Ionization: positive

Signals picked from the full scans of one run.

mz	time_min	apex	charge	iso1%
483.243	13.63	2.1e2	1	26
987.435	13.63	9.1e1	1	48
539.157	13.65	2.2e2	-	-
270.087	13.66	1.1e2	2	30
337.261	13.67	1.0e2	-	-
336.314	13.73	1.0e2	-	-
524.333	13.77	1.2e2	1	31
524.340	13.78	1.2e2	-	-
139.991	14.00	9.0e1	-	-
337.260	14.06	1.2e2	1	25
263.230	14.07	1.2e2	-	-
335.137	14.12	3.9e2	-	-
352.308	14.12	1.5e2	1	30
374.286	14.12	1.4e2	-	-
279.217	14.13	9.5e2	-	-
280.227	14.13	2.8e2	-	-
337.135	14.13	1.7e2	-	-
352.302	14.13	1.3e2	-	-
261.216	14.13	9.1e1	-	-
271.079	14.19	8.7e1	-	-
733.394	14.20	1.2e3	1	45
497.282	14.21	1.6e2	-	-
712.417	14.22	2.1e2	-	-
335.244	14.23	1.0e2	-	-
728.440	14.24	1.8e2	1	43
531.368	14.25	7.5e2	1	38
711.416	14.25	4.3e2	-	-
739.372	14.25	9.2e1	2	85
756.473	14.25	8.9e1	-	-
549.380	14.26	3.5e2	1	41
384.174	14.26	1.7e2	-	-
384.681	14.26	8.9e1	-	-
337.258	14.27	8.4e1	-	-
600.375	14.28	1.2e2	1	50
599.369	14.28	1.2e2	-	-
633.370	14.29	1.4e2	1	44
616.370	14.29	8.9e1	-	-
617.377	14.31	1.1e2	-	-
506.226	14.50	8.5e1	-	-
541.161	14.54	1.1e2	-	-
448.229	14.55	1.7e2	-	-
539.158	14.58	1.8e2	-	-
465.233	14.60	6.3e2	1	26
311.246	14.60	2.1e2	-	-
447.224	14.62	6.3e2	-	-
256.255	14.62	2.8e2	-	-
270.087	14.62	1.3e2	-	-
507.235	14.65	1.1e2	-	-
637.260	14.65	5.7e2	1	37
654.279	14.65	1.1e2	-	-
659.241	14.66	1.5e2	-	-
654.288	14.66	9.2e1	-	-
505.222	14.68	3.3e2	-	-
731.382	14.68	3.3e2	1	41
529.358	14.68	1.2e2	-	-
726.426	14.68	8.6e1	-	-
731.378	14.69	3.0e2	1	45
529.350	14.70	1.1e2	-	-
507.233	14.74	1.6e2	-	-
506.221	14.76	9.9e1	-	-
506.228	14.84	8.4e1	-	-
282.268	14.86	3.5e2	1	22
541.162	14.87	1.5e2	-	-
313.260	14.89	3.1e2	-	-
541.169	14.93	1.4e2	1	36
354.321	14.98	9.6e1	-	-
263.228	14.98	8.9e1	-	-
337.152	14.98	3.7e2	-	-
376.301	14.99	1.6e2	-	-
339.151	14.99	1.6e2	1	27
735.410	15.01	1.1e2	-	-
112.521	15.02	8.6e1	-	-
508.243	15.05	9.7e1	-	-
308.283	15.09	1.1e2	-	-
541.171	15.11	1.2e2	-	-
112.019	15.13	4.4e2	-	-
100.513	15.13	2.1e2	-	-
111.525	15.13	1.5e2	-	-
111.019	15.15	8.0e2	-	-
141.988	15.15	1.0e2	-	-
143.963	15.17	1.4e2	-	-
507.237	15.18	3.5e2	-	-
184.984	15.18	1.3e2	-	-
140.999	15.18	8.3e1	-	-
139.990	15.20	2.1e2	-	-
591.213	15.21	1.4e2	1	49
113.019	15.21	9.0e1	-	-
591.222	15.23	1.2e2	1	56
589.204	15.26	1.2e2	-	-
141.985	15.26	1.1e2	-	-
140.997	15.26	9.5e1	-	-
112.521	15.28	9.1e1	-	-
799.470	15.29	1.9e2	1	46
593.232	15.31	1.4e3	1	41
559.093	15.31	6.2e2	1	45
371.084	15.31	2.9e2	1	34
560.091	15.31	2.9e2	-	-
568.153	15.31	1.1e2	-	-
554.132	15.31	8.8e1	-	-
519.105	15.31	8.6e1	1	53
334.299	15.42	1.0e2	1	23
538.495	15.59	8.5e1	-	-
571.362	15.68	1.7e2	1	39
566.526	15.69	8.7e1	-	-
932.559	15.69	8.4e1	-	-
937.510	15.69	3.4e2	1	59
564.514	15.70	9.7e1	1	55
578.527	15.72	9.2e1	-	-
395.201	15.78	2.7e2	-	-
397.197	15.78	9.9e1	-	-
552.511	15.81	9.1e1	-	-
592.538	15.86	9.7e1	-	-
711.425	15.86	8.7e1	-	-
578.524	15.89	1.1e2	-	-
606.556	15.90	8.4e1	-	-
566.525	15.94	8.7e1	-	-
285.290	15.95	2.1e2	-	-
284.282	15.96	7.8e2	-	-
564.514	15.97	8.4e1	1	51
250.170	16.00	8.7e1	-	-
367.264	16.02	6.6e2	1	28
311.295	16.02	1.2e3	-	-
293.275	16.02	2.3e2	-	-
389.248	16.02	1.2e2	-	-
619.566	16.02	1.0e2	-	-
620.568	16.02	9.4e1	-	-
222.142	16.03	8.6e1	1	16
564.512	16.04	9.2e1	-	-
594.553	16.08	9.5e1	-	-
606.549	16.14	8.6e1	-	-
310.297	16.16	1.5e2	-	-
336.304	16.18	1.2e3	-	-
337.314	16.18	4.1e2	1	20
319.286	16.18	3.1e2	1	31
290.201	16.18	9.2e1	1	32
633.105	16.25	8.7e2	1	62
628.151	16.25	1.9e2	1	61
592.536	16.26	9.3e1	-	-
634.580	16.26	8.9e1	-	-
336.314	16.29	1.2e2	-	-
580.540	16.30	9.8e1	-	-
606.555	16.31	9.4e1	-	-
592.544	16.31	8.6e1	-	-
608.573	16.32	8.7e1	-	-
578.526	16.34	8.9e1	-	-
622.581	16.36	8.5e1	-	-
566.525	16.40	8.6e1	-	-
564.508	16.41	8.4e1	-	-
610.144	16.44	9.6e1	-	-
620.568	16.45	9.5e1	-	-
608.560	16.46	8.4e1	-	-
101.076	16.47	1.6e2	1	6
606.553	16.50	8.7e1	-	-
580.546	16.52	9.2e1	1	55
324.313	16.53	1.9e2	-	-
413.240	16.65	1.2e3	1	29
391.263	16.65	5.3e2	1	33
414.250	16.65	3.5e2	-	-
149.026	16.65	1.6e2	-	-
804.484	16.65	1.4e2	-	-
149.024	16.67	1.5e2	-	-
393.277	16.68	3.1e2	1	30
536.131	16.79	8.4e1	-	-
592.532	16.84	8.8e1	-	-
580.543	16.86	8.4e1	-	-
606.553	16.87	9.1e1	-	-
594.552	16.91	1.0e2	-	-
266.165	16.98	2.6e2	-	-
697.605	16.99	1.9e2	1	55
303.292	16.99	1.1e2	1	27
341.661	16.99	1.1e2	-	-
675.625	17.00	4.6e3	1	49
338.286	17.00	2.7e3	-	-
338.861	17.00	1.8e3	-	-
340.363	17.00	1.3e3	-	-
340.014	17.00	1.0e3	-	-
321.299	17.00	8.4e2	-	-
338.760	17.00	8.4e2	-	-
339.867	17.00	7.1e2	-	-
340.766	17.00	6.4e2	-	-
406.304	17.00	5.9e2	1	30
339.638	17.00	5.5e2	-	-
340.259	17.00	3.2e2	-	-
341.284	17.00	3.2e2	-	-
341.143	17.00	2.8e2	-	-
340.911	17.00	2.8e2	-	-
228.190	17.00	2.7e2	1	17
338.993	17.00	2.4e2	-	-
339.498	17.00	2.3e2	-	-
339.778	17.00	2.3e2	-	-
360.311	17.00	1.8e2	-	-
374.287	17.00	1.0e2	-	-
698.604	17.00	8.7e1	1	45
959.491	17.01	3.3e2	1	60
322.307	17.01	2.1e2	-	-
250.169	17.02	5.4e2	1	19
312.313	17.02	4.2e2	1	25
620.568	17.06	1.0e2	-	-
646.572	17.07	9.0e1	-	-
590.528	17.07	8.4e1	-	-
